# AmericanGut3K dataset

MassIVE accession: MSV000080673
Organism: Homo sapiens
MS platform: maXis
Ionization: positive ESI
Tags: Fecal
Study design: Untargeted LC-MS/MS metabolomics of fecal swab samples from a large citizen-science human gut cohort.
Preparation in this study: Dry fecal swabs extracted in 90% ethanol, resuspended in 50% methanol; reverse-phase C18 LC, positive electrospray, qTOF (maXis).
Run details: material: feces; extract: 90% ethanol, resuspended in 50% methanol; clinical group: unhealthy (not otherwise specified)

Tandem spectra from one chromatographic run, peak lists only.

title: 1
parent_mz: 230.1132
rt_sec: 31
mz: [230.113,184.109,147.093,116.088,167.098,175.089,205.981,139.079,159.079,166.095,128.106,131.056,165.054,202.997,138.103,162.060,97.027,147.953,209.054,211.040,146.927,183.112,138.124,226.119,163.084,213.072,128.946,182.093]
relInt: [1.00,0.15,0.06,0.06,0.06,0.05,0.05,0.05,0.05,0.05,0.05,0.05,0.05,0.05,0.05,0.05,0.04,0.04,0.04,0.04,0.04,0.04,0.04,0.04,0.04,0.04,0.04,0.04]

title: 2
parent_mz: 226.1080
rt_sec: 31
mz: [226.109,209.130,183.072,220.883,208.096,126.051,167.114,185.009,182.098,185.145,153.072,179.107,118.984,122.060,183.018,195.068,136.076,168.060,168.999,217.935,133.078,182.082,181.104,181.950,109.042,176.971,209.057,153.095]
relInt: [1.00,0.19,0.18,0.17,0.17,0.12,0.11,0.11,0.11,0.11,0.11,0.10,0.10,0.10,0.10,0.10,0.09,0.09,0.09,0.09,0.08,0.08,0.08,0.08,0.07,0.07,0.07,0.07]

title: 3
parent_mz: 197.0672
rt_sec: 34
mz: [197.066,84.078,103.037,145.006,168.041,175.035,179.078,139.029,138.059,148.992,130.069,122.059,138.961,154.999,135.968,183.044,128.045,161.078,179.097,181.085,172.952,195.043,110.057,126.960,137.072]
relInt: [1.00,0.11,0.11,0.10,0.10,0.10,0.10,0.09,0.09,0.09,0.08,0.08,0.08,0.08,0.07,0.07,0.07,0.06,0.06,0.06,0.06,0.05,0.05,0.05,0.05]

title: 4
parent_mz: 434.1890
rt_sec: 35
mz: [434.193,201.070,272.039,308.062,312.119,389.132,175.057,179.073,255.032,280.078,159.059,241.004,243.001,306.980,422.932,231.078,388.135,151.032,213.965,224.040,115.126,334.055,372.098,184.111,197.970,212.129,249.026,330.086]
relInt: [1.00,0.10,0.09,0.09,0.09,0.08,0.08,0.08,0.07,0.07,0.07,0.07,0.07,0.06,0.06,0.06,0.06,0.06,0.06,0.06,0.06,0.06,0.05,0.05,0.05,0.05,0.05,0.05]

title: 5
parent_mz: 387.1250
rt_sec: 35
mz: [387.127,385.107,295.077,343.157,208.083,278.901,259.045,336.210,368.083,252.091,256.014,271.019,147.046,226.108,319.978,343.246,198.084,214.098,228.094,385.185,380.043,201.108,257.102,98.974,212.086,250.100,362.006,237.160]
relInt: [1.00,0.40,0.10,0.07,0.06,0.06,0.06,0.06,0.06,0.05,0.05,0.05,0.05,0.05,0.05,0.05,0.05,0.05,0.05,0.05,0.05,0.05,0.05,0.04,0.04,0.04,0.04,0.04]

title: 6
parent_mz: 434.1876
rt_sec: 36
mz: [434.187,432.203,416.177,432.161,88.869,169.097,238.151,323.157,309.978,413.084,202.250,257.191,122.075,214.932,301.186,328.044,337.189,320.953,190.105,246.180,179.082,145.068,255.042,121.028,189.053,292.090,312.116,422.946]
relInt: [1.00,0.25,0.21,0.17,0.15,0.14,0.14,0.13,0.11,0.11,0.11,0.11,0.11,0.10,0.10,0.10,0.10,0.09,0.09,0.09,0.08,0.08,0.08,0.08,0.08,0.08,0.08,0.08]

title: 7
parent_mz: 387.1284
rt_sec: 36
mz: [387.125,385.111,385.198,367.167,239.021,259.145,354.135,244.144,99.988,171.057,168.067,371.172,293.064,341.098,169.073,293.984,214.106,220.090,230.050,256.106,322.085,284.111,132.952,187.075,190.966,174.980,281.171,372.162]
relInt: [1.00,0.26,0.20,0.14,0.12,0.11,0.10,0.09,0.09,0.09,0.09,0.08,0.08,0.08,0.08,0.08,0.07,0.07,0.07,0.07,0.07,0.07,0.07,0.07,0.07,0.06,0.06,0.06]

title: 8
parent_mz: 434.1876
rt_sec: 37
mz: [434.190,127.082,169.096,213.078,390.018,252.985,237.021,310.858,183.130,252.009,351.111,262.111,264.068,340.066,178.000,184.003,188.059,238.055,376.139,246.059,205.018,255.034,305.130,157.075,186.059,209.052,236.109,271.076]
relInt: [1.00,0.17,0.13,0.11,0.10,0.09,0.09,0.09,0.08,0.08,0.08,0.08,0.08,0.08,0.08,0.08,0.08,0.08,0.08,0.07,0.07,0.07,0.07,0.07,0.07,0.07,0.07,0.07]

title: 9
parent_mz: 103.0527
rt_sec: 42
mz: [103.052,95.049,77.036,88.022]
relInt: [1.00,0.07,0.05,0.04]

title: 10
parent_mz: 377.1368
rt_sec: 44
mz: [377.138,359.134,128.070,319.977,130.092,229.116,355.209,314.110,240.149,246.013,297.110,375.114,273.052,360.126,149.065,207.944,240.175,175.126,244.109,285.125,234.041,358.180,140.061,186.056,232.916,240.082,222.075,139.018]
relInt: [1.00,0.38,0.29,0.14,0.12,0.12,0.12,0.11,0.11,0.10,0.10,0.09,0.09,0.09,0.09,0.09,0.09,0.08,0.08,0.08,0.08,0.08,0.08,0.07,0.07,0.07,0.07,0.07]

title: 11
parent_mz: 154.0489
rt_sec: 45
mz: [154.050,97.027,106.973,133.032,129.988,109.027,131.951]
relInt: [1.00,0.05,0.03,0.03,0.02,0.02,0.02]

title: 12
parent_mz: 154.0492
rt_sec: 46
mz: [154.049,108.043,130.993,122.036,84.046,85.085,134.053,145.950,113.960,109.098,128.072,139.003,97.064,136.928,116.980]
relInt: [1.00,0.06,0.04,0.04,0.04,0.03,0.03,0.03,0.03,0.02,0.02,0.02,0.02,0.02,0.02]
